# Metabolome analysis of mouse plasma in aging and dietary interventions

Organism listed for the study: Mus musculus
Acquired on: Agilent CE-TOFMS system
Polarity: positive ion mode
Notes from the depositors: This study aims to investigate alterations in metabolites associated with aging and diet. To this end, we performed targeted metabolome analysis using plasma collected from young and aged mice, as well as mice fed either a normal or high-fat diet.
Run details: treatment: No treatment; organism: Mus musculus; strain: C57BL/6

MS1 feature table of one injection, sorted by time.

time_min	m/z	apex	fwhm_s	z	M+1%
7.40	97.172	5.2e3	32	-	-
7.40	83.149	2.6e3	49	-	-
7.41	107.069	3.4e3	8	-	-
7.42	116.986	4.6e3	6	-	-
7.42	117.006	2.9e3	4	-	-
7.45	55.037	1.0e4	40	-	-
7.45	385.290	2.5e3	18	-	-
7.47	162.990	3.5e3	9	-	-
7.49	203.078	3.1e3	92	-	-
7.49	421.353	2.3e3	37	-	-
7.50	67.399	2.4e3	4	-	-
7.53	66.427	5.6e3	11	-	-
7.53	297.245	2.6e3	9	-	-
7.54	69.056	7.3e3	36	-	-
7.54	64.017	2.6e3	14	-	-
7.54	165.007	2.5e3	9	-	-
7.55	97.170	3.5e3	3	-	-
7.55	67.304	2.9e3	5	-	-
7.57	129.033	1.2e4	12	-	-
7.57	403.235	6.1e3	93	1	22
7.57	51.106	2.2e3	43	-	-
7.58	311.260	3.9e3	3	-	-
7.59	67.002	3.1e3	6	-	-
7.61	622.028	1.3e4	93	-	-
7.61	66.211	8.3e3	9	-	-
7.61	164.984	2.3e3	14	-	-
7.62	66.841	3.5e3	8	-	-
7.62	297.238	2.3e3	5	-	-
7.63	67.271	2.6e3	5	-	-
7.64	66.160	1.3e4	31	-	-
7.64	107.069	3.4e3	12	-	-
7.67	66.230	8.0e3	9	-	-
7.67	205.196	7.6e3	93	1	17
7.67	107.072	3.6e3	22	-	-
7.67	182.038	2.7e3	22	-	-
7.68	251.073	2.7e3	11	-	-
7.69	125.039	2.8e3	50	-	-
7.70	162.990	3.4e3	11	-	-
7.72	67.025	3.0e3	5	-	-
7.72	137.032	2.3e3	19	-	-
7.73	66.249	7.6e3	5	-	-
7.74	487.366	2.8e3	10	-	-
7.75	117.092	8.7e3	93	-	-
7.75	152.130	3.2e3	68	-	-
7.75	183.211	2.2e3	15	-	-
7.78	93.091	4.7e3	10	-	-
7.78	97.170	3.5e3	5	-	-
7.80	67.021	3.0e3	8	-	-
7.81	111.991	9.9e3	2	-	-
7.81	130.966	4.8e3	3	-	-
7.81	105.003	4.5e3	3	-	-
7.81	179.029	3.9e3	94	-	-
7.81	150.017	3.8e3	2	-	-
7.81	147.000	3.0e3	3	-	-
7.81	244.975	2.2e3	2	-	-
7.84	223.035	3.4e3	5	-	-
7.85	149.023	1.2e4	3	-	-
7.85	153.054	6.7e3	3	-	-
7.85	95.054	6.0e3	3	-	-
7.85	531.518	2.5e3	3	-	-
7.85	182.059	2.4e3	3	-	-
7.87	669.045	1.2e4	3	-	-
7.87	108.995	1.2e4	3	-	-
7.87	975.078	1.2e4	3	1	18
7.87	737.054	8.9e3	3	1	14
7.87	805.054	8.2e3	3	1	16
7.87	533.024	7.6e3	3	-	-
7.87	115.047	7.4e3	3	-	-
7.87	873.072	7.2e3	3	-	-
7.87	82.031	6.8e3	3	-	-
7.87	861.732	3.8e3	3	-	-
7.87	929.741	3.6e3	3	-	-
7.87	635.542	3.4e3	3	2	117
7.87	457.456	3.3e3	3	1	30
7.87	601.532	3.1e3	3	-	-
7.87	816.401	3.1e3	3	-	-
7.87	997.749	3.0e3	3	-	-
7.87	952.414	3.0e3	3	-	-
7.87	793.727	2.9e3	3	-	-
7.87	975.581	2.9e3	3	2	76
7.87	737.555	2.8e3	3	-	-
7.87	52.999	2.6e3	9	-	-
7.87	907.410	2.4e3	3	-	-
7.87	805.569	2.3e3	3	2	56
7.88	101.031	4.5e3	3	-	-
7.88	338.337	2.6e3	3	-	-
7.91	115.037	4.9e3	32	-	-
7.91	159.076	4.9e3	19	-	-
7.91	736.865	3.9e3	9	-	-
7.91	159.972	3.2e3	13	-	-
7.91	338.268	2.8e3	32	-	-
7.91	129.040	2.3e3	5	-	-
7.92	644.012	1.1e4	31	-	-
7.92	108.986	7.6e3	19	-	-
7.92	113.023	3.0e3	15	-	-
7.92	587.887	2.5e3	15	-	-
7.92	553.895	2.2e3	8	-	-
7.93	82.028	4.2e3	4	-	-
7.93	66.493	2.9e3	4	-	-
7.94	297.239	5.0e3	25	1	26
